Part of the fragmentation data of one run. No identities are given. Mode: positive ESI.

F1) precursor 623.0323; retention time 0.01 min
MAJOR (above 50% of base peak): 623.0319, 540.0056
MODERATE (15-50%): 558.0172, 477.9875, 475.9914, 455.9860, 415.9712, 413.9741, 393.9709
MINOR (below 15%): 559.0225, 541.0099, 478.9868, 457.9761, 395.9604, 353.9531, 351.9583, 333.9510, 331.9550, 291.9419, 290.9258, 289.9430, 287.9510, 269.9382, 125.9929

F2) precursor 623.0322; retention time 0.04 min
MAJOR (above 50% of base peak): 623.0302, 540.0061
MODERATE (15-50%): 558.0174, 477.9888, 475.9943, 455.9884, 413.9778, 393.9702
MINOR (below 15%): 541.0057, 478.9816, 457.9856, 415.9709, 373.9655, 371.9680, 353.9578, 351.9598, 333.9435, 331.9530, 329.9604, 291.9382, 290.9275, 289.9430, 287.9478, 274.9299, 269.9364

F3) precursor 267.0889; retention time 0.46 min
MAJOR (above 50% of base peak): 136.0613
MODERATE (15-50%): 220.0511, 192.0551, 125.0152
MINOR (below 15%): 267.0870, 249.0848, 238.0612, 222.0505, 221.0417, 220.0271, 208.0527, 207.0540, 206.0534, 204.0579, 202.0372, 194.0553, 193.0408, 190.0391, 184.0749, 178.0438, 177.0401, 168.0751, 168.0544, 167.0722, 166.0443, 157.0840, 154.0821, 153.0696, 152.0227, 151.0310, 144.0799, 142.0757, 138.9980, 138.0124, 137.0607, 137.0157

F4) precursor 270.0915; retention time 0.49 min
MAJOR (above 50% of base peak): 136.0602
MODERATE (15-50%): 207.0587, 194.0556, 182.0689, 170.0649, 167.0259, 163.0336, 154.0759, 153.0696, 153.0293, 151.0331, 142.0732, 127.0166, 125.0160
MINOR (below 15%): 270.0946, 222.0433, 221.0549, 217.0476, 205.0402, 204.0372, 195.0346, 193.0639, 193.0341, 192.0421, 191.0281, 189.0336, 177.0291, 175.0298, 168.0602, 154.0445, 152.0284, 144.0786, 140.0063, 137.0607, 129.0669, 128.0598

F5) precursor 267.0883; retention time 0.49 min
MAJOR (above 50% of base peak): 136.0618
MODERATE (15-50%): 220.0496
MINOR (below 15%): 267.0897, 249.0794, 223.0564, 222.0504, 221.0551, 208.0535, 207.0557, 204.0479, 202.0411, 196.0800, 194.0568, 193.0367, 192.0473, 191.0497, 190.0433, 187.0294, 185.0884, 178.0382, 177.0386, 175.0326, 167.0728, 156.0788, 153.0715, 152.0261, 151.0282, 149.0179, 144.0779, 142.0768, 141.0724, 138.9983, 138.0109, 137.0119, 125.0141

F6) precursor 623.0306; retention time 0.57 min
MAJOR (above 50% of base peak): 623.0342, 540.0076, 477.9875
MODERATE (15-50%): 558.0222, 475.9916, 455.9906, 413.9767, 393.9683
MINOR (below 15%): 559.0316, 540.9991, 478.9936, 477.0009, 457.9794, 456.9868, 416.9598, 415.9688, 413.9287, 411.9643, 395.9630, 393.8973, 373.9652, 353.9514, 352.9360, 351.9566, 333.9514, 331.9514, 329.9611, 311.9438, 291.9394, 290.9287, 289.9433, 288.9285, 287.9302, 270.0198, 269.9369, 207.0602

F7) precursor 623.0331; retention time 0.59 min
MAJOR (above 50% of base peak): 623.0284, 540.0038
MODERATE (15-50%): 558.0138, 477.9859, 475.9898, 455.9836, 415.9742, 331.9542
MINOR (below 15%): 541.0042, 478.9614, 477.8690, 476.9906, 457.9845, 414.9655, 413.9766, 393.9687, 391.9785, 352.9418, 351.9549, 349.9638, 329.9466, 291.9380, 290.9302, 289.9425, 287.9503, 274.9347, 248.9800, 204.9714, 125.9943

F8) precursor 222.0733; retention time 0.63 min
MAJOR (above 50% of base peak): 205.0154, 141.0716
MODERATE (15-50%): 220.1250, 206.1142, 206.0105, 204.1067, 194.1154, 177.1020, 177.0394, 175.0663, 175.0340, 170.0692, 170.0472, 168.0422, 165.0825, 164.0685, 163.0407, 162.0809, 162.0336, 151.0639, 150.0082, 149.0819, 144.0837, 142.0758, 142.0450, 141.0107, 138.0106, 137.0202, 136.0206, 131.0772, 130.0644, 125.0182, 123.1094, 121.0759

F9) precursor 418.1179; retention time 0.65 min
MAJOR (above 50% of base peak): 223.0496, 207.0477, 179.0609, 141.0118
MODERATE (15-50%): 240.0728, 225.0446, 224.0635, 209.0504, 205.0418, 197.0566, 196.0591, 195.0557, 189.0465, 181.0592, 179.0287, 177.0471, 138.9931, 125.0157
MINOR (below 15%): 416.0745, 321.1443, 242.0793, 226.0542, 222.0744, 221.0528, 208.0434, 206.0426, 194.0363, 188.0878, 181.0268, 170.0748, 163.0343, 159.0284, 146.9825, 143.0065, 140.9641, 127.0004

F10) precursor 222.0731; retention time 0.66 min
MAJOR (above 50% of base peak): 205.0146, 170.0489, 142.0802
MODERATE (15-50%): 220.1287, 206.0235, 176.0695, 175.1308, 175.0950, 175.0302, 174.0963, 170.0768, 169.0958, 164.9974, 156.9967, 156.0655, 151.0474, 150.0154, 149.0813, 149.0228, 147.0393, 146.0878, 146.0553, 143.0568, 142.0506, 141.0650, 139.0633, 138.0604, 129.0736, 128.0646, 125.0103, 120.0575, 117.0573, 115.0554, 114.0348

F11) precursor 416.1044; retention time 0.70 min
MAJOR (above 50% of base peak): 223.0524, 207.0577
MODERATE (15-50%): 240.0779, 225.0517, 205.0415, 195.0573, 179.0633, 177.0477, 141.0132, 138.9952, 125.0142
MINOR (below 15%): 242.0745, 241.0820, 238.0989, 237.1064, 224.0574, 223.0095, 222.0676, 220.0555, 208.0640, 206.0528, 204.0558, 203.0185, 197.0564, 194.0428, 193.0356, 181.0980, 181.0189, 166.9994, 165.0476, 163.0354, 143.0058, 142.0808, 140.9766, 111.0478, 101.0236

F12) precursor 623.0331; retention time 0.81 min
MAJOR (above 50% of base peak): 623.0347, 540.0040
MODERATE (15-50%): 558.0172, 477.9874, 475.9931, 455.9841, 393.9700
MINOR (below 15%): 559.0209, 541.0018, 478.9881, 457.9802, 415.9776, 413.9760, 373.9655, 351.9544, 331.9545, 329.9557, 292.9231, 291.9342, 290.9258, 289.9446, 287.9482, 274.9331, 125.9910

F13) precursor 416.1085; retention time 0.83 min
MAJOR (above 50% of base peak): 223.0509, 205.0432, 177.0458
MODERATE (15-50%): 242.0751, 240.0771, 225.0473, 207.0564, 206.0484, 195.0573, 179.0585, 179.0314, 163.0308, 142.0775, 141.0123, 125.0146
MINOR (below 15%): 416.1103, 224.0590, 222.0678, 221.0369, 208.0586, 197.0519, 196.0611, 193.0436, 189.0430, 181.0411, 181.0226, 178.0451, 170.0760, 169.0636, 165.0317, 159.0312, 143.0072, 142.0179, 141.0768, 138.9913, 113.0219

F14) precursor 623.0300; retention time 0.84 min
MAJOR (above 50% of base peak): 623.0305, 540.0049
MODERATE (15-50%): 558.0196, 477.9871, 475.9948, 455.9836, 393.9695
MINOR (below 15%): 559.0179, 541.0084, 478.9806, 457.9865, 415.9727, 413.9790, 411.9788, 373.9625, 351.9596, 331.9526, 329.9597, 291.9417, 289.9402, 288.9302, 287.9515, 125.9912

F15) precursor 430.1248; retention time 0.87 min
MAJOR (above 50% of base peak): 430.1224, 254.0947, 236.0852, 223.0514, 205.0407, 177.0463
MODERATE (15-50%): 256.0918, 251.0919, 242.0773, 241.1011, 240.0777, 235.0772, 225.0462, 224.0559, 218.0730, 207.0318, 195.0575, 181.0372, 179.0612, 179.0381, 163.0296, 142.0788, 141.0157, 125.0166, 113.0234
MINOR (below 15%): 255.0996, 253.0912, 239.0906, 238.0786, 222.0748, 212.0924, 170.0719, 169.0619, 152.0251, 138.9956, 131.0297

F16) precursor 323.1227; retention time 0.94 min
MAJOR (above 50% of base peak): 323.1203, 189.1013
MODERATE (15-50%): 277.1127, 165.1003, 148.0761, 147.0943, 141.0180, 123.0083, 122.0942, 105.0702
MINOR (below 15%): 278.1190, 248.1188, 246.0705, 234.0709, 233.0432, 231.1122, 230.1001, 220.1317, 218.0334, 205.0272, 189.0252, 176.0552, 176.0194, 169.0533, 168.0565, 158.0416, 146.0929, 140.0343, 138.9958, 135.0838, 132.0641, 129.0635, 123.0799, 120.0825, 113.0207, 100.0607

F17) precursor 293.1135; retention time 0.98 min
MAJOR (above 50% of base peak): 293.1126
MODERATE (15-50%): 231.0690, 189.1009, 122.0984
MINOR (below 15%): 275.0858, 232.0519, 231.1006, 220.0521, 219.0505, 216.0822, 213.1346, 206.0575, 206.0370, 205.0383, 204.0565, 204.0318, 191.0200, 190.1075, 188.0293, 185.0835, 183.0719, 165.1044, 163.0972, 157.0888, 152.0536, 150.0766, 148.0685, 147.0981, 147.0790, 147.0610, 146.0613, 146.0350, 138.9936, 132.0860, 123.0789, 107.0680

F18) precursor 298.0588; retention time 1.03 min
MAJOR (above 50% of base peak): 138.9950
MODERATE (15-50%): 140.9935
MINOR (below 15%): 296.1227, 206.0540, 203.0290, 177.0448, 156.0232, 140.1118, 139.9977

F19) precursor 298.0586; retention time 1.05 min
MAJOR (above 50% of base peak): 138.9943
MODERATE (15-50%): 140.9921
MINOR (below 15%): 272.0647, 270.0622, 205.0488, 203.0289, 194.0401, 175.0252, 172.0720, 164.0946, 156.0215, 139.9984, 138.9588, 114.0666

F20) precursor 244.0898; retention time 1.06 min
MAJOR (above 50% of base peak): 125.0159
MODERATE (15-50%): 181.0623, 181.0315, 179.0568, 179.0305, 142.0764, 138.9881, 127.0115
MINOR (below 15%): 209.0605, 207.0476, 201.0590, 191.0434, 189.0474, 185.0647, 183.0322, 182.0643, 182.0340, 177.0506, 169.0690, 165.0342, 163.0337, 155.0511, 154.0753, 154.0515, 153.0644, 153.0145, 151.0295, 147.0676, 143.0845, 143.0634, 141.0724, 140.9949, 137.0613, 128.0572, 128.0186, 126.0174

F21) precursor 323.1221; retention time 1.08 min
MAJOR (above 50% of base peak): 323.1215, 189.1011, 165.1021
MODERATE (15-50%): 231.1129, 158.0447, 148.0771, 141.0191, 123.0088, 122.0957, 120.0831, 112.0396, 97.0311
MINOR (below 15%): 278.1247, 277.1090, 260.0851, 246.1164, 232.1166, 217.0955, 200.0371, 190.0966, 188.1055, 184.1071, 176.0564, 166.1006, 164.1169, 149.0809, 148.0564, 147.0896, 144.0848, 140.0334, 122.0241, 114.0572, 106.0700, 105.0713, 99.0078, 96.0467

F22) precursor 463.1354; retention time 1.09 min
MAJOR (above 50% of base peak): 262.1068
MODERATE (15-50%): 298.1266, 280.1181, 252.1087, 244.0990, 203.0289, 188.1091, 164.1124, 146.0966, 140.0372, 134.0950, 121.0876
MINOR (below 15%): 281.1201, 264.0785, 263.1148, 245.1006, 242.1028, 242.0786, 241.1018, 240.0592, 238.0624, 235.0832, 226.0698, 223.0956, 218.0715, 216.1010, 205.1139, 200.1107, 198.0949, 193.0443, 179.0619, 160.1186, 159.0320, 141.0905, 131.0758, 107.0883

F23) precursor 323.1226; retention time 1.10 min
MAJOR (above 50% of base peak): 323.1223, 189.1035, 141.0190
MODERATE (15-50%): 231.1122, 165.1026, 158.0440, 148.0761, 123.0074, 97.0294
MINOR (below 15%): 305.1158, 278.1101, 277.1002, 260.0891, 230.0973, 217.0971, 190.1066, 189.0638, 188.1046, 176.0560, 166.1062, 164.1181, 160.1078, 159.0352, 147.0923, 146.0855, 140.0333, 132.0792, 122.0950, 122.0231, 120.0852, 114.0576, 113.0216, 112.0419, 107.0751, 105.0681, 96.0486

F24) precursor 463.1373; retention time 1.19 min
MAJOR (above 50% of base peak): 262.1079
MODERATE (15-50%): 298.1255, 280.1175, 263.1027, 244.0950, 216.1017, 200.1062, 164.1079, 134.0929
MINOR (below 15%): 445.1160, 281.1272, 281.1072, 245.1030, 242.0993, 240.0846, 236.0920, 226.0899, 218.1206, 218.0935, 205.1097, 201.1164, 200.0628, 198.0856, 190.0887, 189.1050, 188.1123, 188.0976, 158.0961, 148.0831, 146.0992, 141.0222, 140.0346, 132.0797, 122.0950, 121.0893, 107.0863

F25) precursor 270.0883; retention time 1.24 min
MAJOR (above 50% of base peak): 137.0159
MODERATE (15-50%): 207.0581, 203.0243, 194.0375, 193.0410, 175.0279, 139.0100, 138.0150
MINOR (below 15%): 235.0484, 223.0334, 222.0473, 221.0354, 220.0601, 208.0991, 208.0545, 205.0205, 196.0951, 195.0400, 190.0388, 184.0572, 177.0365, 176.0297, 172.0920, 170.0809, 168.0580, 165.0446, 165.0114, 158.0742, 156.0916, 153.0200, 151.0337, 142.0789, 141.0699, 130.0759, 125.0130, 116.0424

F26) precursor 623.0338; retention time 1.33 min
MAJOR (above 50% of base peak): 623.0336, 540.0056
MODERATE (15-50%): 558.0148, 477.9890, 475.9943, 455.9868, 413.9732, 393.9701
MINOR (below 15%): 602.0286, 559.0137, 541.0108, 457.9883, 456.9875, 415.9704, 395.9650, 391.9742, 373.9637, 353.9544, 351.9583, 331.9510, 309.9545, 292.9164, 291.9423, 290.9249, 289.9415, 269.9398, 204.9718, 125.9915

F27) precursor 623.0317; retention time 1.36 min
MAJOR (above 50% of base peak): 623.0292, 540.0074
MODERATE (15-50%): 558.0187, 477.9917, 475.9922, 455.9886, 393.9700
MINOR (below 15%): 559.0084, 541.0054, 478.9727, 457.9785, 415.9746, 413.9797, 395.9636, 391.9783, 373.9700, 353.9548, 351.9599, 331.9540, 329.9580, 309.9520, 289.9420, 287.9467, 269.9381

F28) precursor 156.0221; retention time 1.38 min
MAJOR (above 50% of base peak): 138.9986
MODERATE (15-50%): 140.9928, 139.9921
MINOR (below 15%): 142.0616, 138.0845, 138.0068, 130.0494, 128.9741, 113.0244, 112.0055, 110.9969, 105.0406, 96.0442

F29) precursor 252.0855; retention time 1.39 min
MAJOR (above 50% of base peak): 208.0518
MODERATE (15-50%): 204.0431, 180.0571, 179.0474, 178.0400, 147.0700, 125.0150
MINOR (below 15%): 250.0429, 236.0833, 235.0719, 234.0661, 233.0901, 219.0522, 207.0435, 206.0730, 206.0479, 205.0439, 194.0341, 193.0421, 191.1182, 191.0594, 190.0422, 177.0328, 175.0343, 169.0473, 168.0402, 166.0405, 163.0297, 162.0916, 152.0314, 146.0673, 143.0785, 142.0712, 139.0311, 137.0179, 131.0749

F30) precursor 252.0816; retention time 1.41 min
MAJOR (above 50% of base peak): 208.0528
MODERATE (15-50%): 234.0653, 180.0560, 179.0512, 178.0407, 163.0283
MINOR (below 15%): 252.0780, 250.0397, 236.0645, 235.0647, 233.0881, 205.0288, 204.0481, 199.0956, 193.0440, 192.0510, 191.1121, 191.0572, 190.0447, 168.0560, 166.0407, 162.0905, 159.0923, 155.0632, 152.0270, 147.0677, 144.0724, 143.0736, 142.0773, 141.0710, 139.0320, 138.0113, 137.0089, 130.0748, 128.0654, 125.0166

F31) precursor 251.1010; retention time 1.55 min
MAJOR (above 50% of base peak): 208.0535
MODERATE (15-50%): 234.1463, 206.0757, 206.0510, 204.0549, 191.1172, 191.0269, 190.0429, 180.0526, 179.0476, 178.0436, 163.0343, 162.0924, 147.0707, 146.0600, 132.0452, 128.0635, 125.0166, 120.0796
MINOR (below 15%): 234.1047, 234.0680, 207.0421, 205.0362, 199.1041, 192.1185, 192.0387, 180.0217, 177.0468, 175.0913, 169.0872, 168.0576, 152.0225, 146.0352, 144.0827, 138.9980, 137.0164

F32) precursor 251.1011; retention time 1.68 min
MAJOR (above 50% of base peak): 234.1502, 208.0520, 146.0603
MODERATE (15-50%): 235.1540, 191.1187, 191.0276, 180.0583, 179.0518, 178.0390, 162.0952, 147.0698, 133.0590, 132.0460, 125.0174, 120.0801, 103.0544
MINOR (below 15%): 234.1123, 210.0441, 208.0062, 204.0418, 192.1015, 192.0570, 175.0816, 175.0351, 169.0956, 163.0289, 148.0818, 144.0732, 143.0776, 138.9929, 138.0107, 137.0144, 131.0901, 128.0089, 119.0817, 107.0713

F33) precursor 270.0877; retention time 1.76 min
MAJOR (above 50% of base peak): 137.0153
MODERATE (15-50%): 208.0538, 207.0549, 203.0263, 193.0404, 175.0301, 139.0135, 138.9922, 138.0197
MINOR (below 15%): 254.0611, 235.0529, 226.0619, 221.0391, 220.0578, 210.0460, 209.0522, 205.0387, 202.0400, 195.0367, 194.0396, 192.0359, 184.0601, 178.0438, 177.0397, 172.0822, 168.0577, 165.0496, 165.0093, 158.0738, 157.0963, 149.0126, 146.0091, 141.0714, 140.9889, 140.0011, 130.0787

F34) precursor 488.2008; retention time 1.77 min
MAJOR (above 50% of base peak): 273.0836
MODERATE (15-50%): 274.0911, 238.1026
MINOR (below 15%): 272.0874, 270.0903, 253.0639, 238.0557, 236.0890, 221.0354, 216.0652

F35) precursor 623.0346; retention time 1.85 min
MAJOR (above 50% of base peak): 623.0320, 540.0064
MODERATE (15-50%): 558.0153, 477.9911, 475.9941, 455.9872, 415.9712, 393.9702
MINOR (below 15%): 602.0250, 559.0141, 541.0123, 457.9788, 413.9769, 411.9835, 395.9654, 391.9778, 373.9577, 353.9605, 351.9600, 333.9463, 331.9542, 329.9611, 311.9457, 290.9238, 289.9436, 287.9502, 269.9381, 204.9728

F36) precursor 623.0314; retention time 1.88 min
MAJOR (above 50% of base peak): 623.0321, 540.0040
MODERATE (15-50%): 558.0165, 477.9904, 475.9935, 455.9885, 393.9673
MINOR (below 15%): 559.0188, 541.0082, 478.9730, 457.9766, 415.9708, 413.9771, 395.9651, 391.9622, 373.9575, 354.9412, 353.9536, 352.9457, 351.9598, 349.9620, 333.9490, 331.9531, 329.9604, 311.9454, 309.9491, 291.9389, 289.9432, 287.9482, 269.9362, 204.9721, 125.9916

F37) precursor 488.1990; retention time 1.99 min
MAJOR (above 50% of base peak): 273.0833, 238.1059
MINOR (below 15%): 274.0833, 240.1203, 239.1081, 216.0654

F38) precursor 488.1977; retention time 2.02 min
MAJOR (above 50% of base peak): 273.0825, 238.1021
MODERATE (15-50%): 274.0898
MINOR (below 15%): 240.1216, 239.1052, 236.0793, 216.0627

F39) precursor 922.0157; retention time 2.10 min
MAJOR (above 50% of base peak): 922.0106
MINOR (below 15%): 789.9837, 677.9536, 632.1671, 594.0908, 533.0420, 504.1682, 492.1783, 414.1203, 282.1028, 273.0830

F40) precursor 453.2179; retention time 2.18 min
MAJOR (above 50% of base peak): 240.1192, 238.1059
MINOR (below 15%): 239.1086, 236.0857, 209.0728

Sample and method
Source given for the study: animalia
Instrument: maXis
Preparation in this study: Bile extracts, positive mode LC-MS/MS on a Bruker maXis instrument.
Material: bile
Method: positive mode LC-MS/MS, maXis
Data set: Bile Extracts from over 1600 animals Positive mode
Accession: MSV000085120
